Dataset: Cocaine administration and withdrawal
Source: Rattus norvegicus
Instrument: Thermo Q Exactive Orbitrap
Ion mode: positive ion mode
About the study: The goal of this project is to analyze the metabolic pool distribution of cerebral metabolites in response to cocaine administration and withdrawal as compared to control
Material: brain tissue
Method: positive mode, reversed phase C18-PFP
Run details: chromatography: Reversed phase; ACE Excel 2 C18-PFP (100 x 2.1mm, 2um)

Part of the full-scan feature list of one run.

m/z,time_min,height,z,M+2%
462.6,1.96,4.6e4,-,-
362.1,1.97,4.5e4,-,-
504.0,1.97,3.8e4,1,30
536.2,1.97,8.3e4,-,-
542.3,1.97,4.5e4,1,-
343.0,1.98,8.3e4,-,-
382.2,1.98,7.6e4,1,-
212.1,1.98,7.5e4,-,-
223.2,1.98,5.9e4,-,-
501.1,1.98,3.8e4,1,-
195.1,1.98,9.4e4,-,-
343.5,1.98,4.7e4,-,-
298.2,1.98,3.7e4,-,-
216.2,1.98,3.1e4,-,-
189.2,1.99,9.2e4,-,-
402.5,1.99,4.8e4,-,-
219.2,1.99,4.4e4,-,-
681.9,1.99,3.5e4,-,-
264.0,1.99,3.1e4,-,-
246.2,2.00,4.2e4,-,-
133.1,2.01,1.3e5,-,-
150.1,2.01,9.2e4,-,-
593.8,2.01,6.4e4,-,-
445.6,2.01,5.2e4,-,-
290.1,2.01,4.5e4,-,-
532.3,2.01,3.3e4,1,-
234.1,2.01,3.3e4,-,-
524.8,2.02,5.9e4,1,-
403.9,2.02,3.9e4,-,-
420.1,2.02,3.6e4,-,-
260.2,2.02,3.1e4,-,-
209.2,2.02,9.3e4,-,-
95.8,2.02,6.4e4,-,-
699.6,2.02,3.4e4,-,-
601.7,2.03,1.3e5,1,11
242.2,2.03,6.2e4,-,-
361.4,2.03,5.9e4,-,-
319.1,2.03,4.9e4,-,-
562.8,2.03,3.6e4,-,-
336.5,2.03,3.1e4,-,-
350.3,2.04,3.2e4,-,-
382.1,2.04,1.0e5,-,-
520.0,2.04,8.8e4,1,13
238.2,2.04,7.6e4,-,-
475.1,2.04,4.1e4,-,-
237.2,2.04,4.0e4,-,-
478.3,2.04,3.6e4,1,-
537.3,2.04,3.3e4,-,-
576.7,2.05,7.4e4,-,-
373.1,2.05,3.7e4,-,-
380.2,2.06,8.0e4,-,-
767.9,2.06,6.4e4,-,-
492.1,2.06,5.2e4,-,-
379.0,2.06,4.7e4,-,-
630.1,2.06,4.6e4,-,-
447.1,2.06,3.7e4,-,-
184.1,2.06,3.6e4,-,-
442.5,2.06,3.6e4,-,-
757.1,2.06,3.1e4,-,-
374.3,2.07,1.1e5,-,-
257.1,2.07,8.4e4,-,-
630.8,2.07,8.2e4,1,-
488.9,2.07,5.6e4,-,-
203.1,2.07,5.2e4,-,-
731.9,2.07,4.1e4,-,-
386.9,2.07,4.0e4,-,-
698.6,2.07,3.9e4,-,-
590.0,2.07,3.5e4,-,-
736.5,2.07,3.1e4,-,-
512.2,2.07,8.6e4,-,-
545.8,2.07,6.0e4,1,22
381.1,2.07,5.2e4,-,-
428.0,2.07,4.8e4,-,-
201.1,2.07,4.4e4,-,-
409.7,2.07,3.8e4,-,-
363.5,2.07,3.6e4,-,-
364.3,2.07,3.4e4,-,-
578.1,2.08,9.2e4,1,24
665.8,2.08,7.7e4,1,-
264.0,2.08,4.8e4,-,-
452.2,2.08,3.6e4,-,-
231.1,2.08,3.6e4,-,-
212.1,2.09,1.1e5,-,-
419.3,2.09,9.6e4,-,-
420.0,2.09,9.1e4,1,-
232.1,2.09,8.9e4,-,-
229.0,2.09,6.3e4,-,-
233.2,2.09,4.8e4,-,-
351.3,2.09,4.1e4,-,-
399.0,2.09,3.1e4,-,-
598.2,2.09,1.1e5,-,-
210.1,2.09,1.0e5,-,-
211.2,2.09,4.2e4,-,-
315.2,2.09,4.2e4,-,-
551.0,2.10,6.0e4,1,-
597.9,2.10,5.9e4,-,-
458.0,2.10,5.2e4,-,-
429.2,2.10,4.6e4,-,-
293.2,2.10,4.0e4,-,-
657.5,2.11,7.1e4,1,-
95.6,2.11,5.4e4,-,-
329.3,2.11,5.1e4,-,-
261.2,2.11,4.4e4,-,-
152.2,2.11,4.2e4,-,-
509.7,2.13,1.3e5,1,16
555.2,2.13,1.2e5,-,-
238.2,2.13,1.1e5,-,-
368.1,2.13,6.7e4,-,-
237.2,2.13,6.4e4,-,-
239.2,2.13,5.9e4,-,-
475.2,2.13,4.7e4,-,-
645.7,2.13,3.5e4,1,-
416.8,2.13,1.0e5,-,-
937.2,2.13,6.4e4,1,-
679.2,2.13,5.3e4,1,-
472.1,2.13,3.7e4,-,-
408.0,2.13,3.4e4,-,-
563.5,2.13,3.2e4,-,-
403.2,2.14,1.4e5,1,-
743.9,2.14,8.6e4,-,-
474.3,2.14,3.7e4,-,-
504.3,2.14,3.1e4,-,-
564.3,2.14,3.1e4,-,-
240.2,2.14,3.1e4,-,-
96.1,2.15,1.1e5,-,-
390.2,2.15,6.9e4,-,-
295.2,2.15,4.9e4,-,-
357.2,2.15,4.4e4,-,-
306.2,2.15,3.2e4,-,-
488.8,2.15,3.1e4,-,-
374.6,2.15,9.2e4,-,-
380.3,2.15,5.7e4,-,-
393.2,2.15,5.1e4,-,-
779.0,2.15,3.3e4,1,-
423.5,2.16,9.5e4,-,-
634.5,2.16,3.3e4,1,-
258.6,2.17,5.8e4,-,-
280.0,2.17,4.2e4,1,-
129.2,2.17,3.4e4,-,-
445.4,2.17,4.7e4,-,-
501.2,2.18,9.5e4,1,-
499.2,2.18,7.2e4,1,-
360.2,2.18,4.0e4,-,-
446.1,2.18,3.3e4,-,-
588.2,2.19,8.0e4,-,-
441.6,2.19,7.3e4,-,-
253.2,2.19,6.1e4,-,-
452.0,2.19,5.6e4,-,-
256.1,2.20,9.0e4,-,-
323.3,2.20,3.2e4,-,-
418.3,2.21,1.2e5,-,-
467.4,2.21,1.0e5,-,-
300.3,2.21,9.0e4,-,-
193.2,2.21,8.2e4,-,-
599.5,2.21,4.4e4,1,-
312.0,2.21,4.3e4,-,-
655.1,2.21,3.3e4,-,-
192.2,2.22,9.4e4,-,-
213.0,2.22,7.1e4,-,-
402.9,2.22,7.0e4,-,-
484.4,2.22,6.5e4,1,-
194.2,2.22,6.3e4,-,-
662.6,2.22,4.4e4,1,-
929.0,2.22,3.3e4,-,-
341.0,2.22,3.0e4,-,-
413.1,2.23,1.1e5,-,-
490.8,2.23,7.9e4,-,-
417.4,2.23,5.8e4,-,-
345.7,2.23,4.2e4,-,-
489.1,2.23,3.9e4,-,-
390.8,2.23,3.0e4,-,-
398.0,2.23,5.7e4,-,-
281.2,2.24,7.3e4,1,-
818.7,2.24,6.4e4,-,-
819.6,2.24,5.5e4,-,-
869.6,2.24,4.3e4,1,-
288.3,2.25,1.4e5,1,-
349.0,2.25,1.0e5,1,22
807.8,2.25,7.6e4,1,-
443.1,2.25,3.9e4,-,-
395.0,2.25,3.7e4,-,-
426.7,2.25,3.7e4,-,-
223.2,2.25,1.3e5,-,-
546.2,2.25,3.1e4,-,-
364.8,2.26,7.2e4,-,-
525.9,2.26,6.9e4,-,-
259.3,2.26,5.7e4,1,-
298.2,2.26,4.8e4,-,-
147.1,2.26,4.1e4,-,-
394.5,2.26,3.4e4,-,-
547.0,2.26,3.2e4,-,-
164.1,2.27,5.4e4,-,-
456.3,2.27,4.6e4,-,-
488.4,2.27,4.3e4,-,-
359.4,2.27,3.6e4,-,-
499.6,2.27,3.1e4,-,-
646.1,2.28,1.1e5,1,-
457.6,2.28,3.6e4,-,-
510.5,2.28,3.5e4,-,-
494.9,2.29,1.3e5,1,11
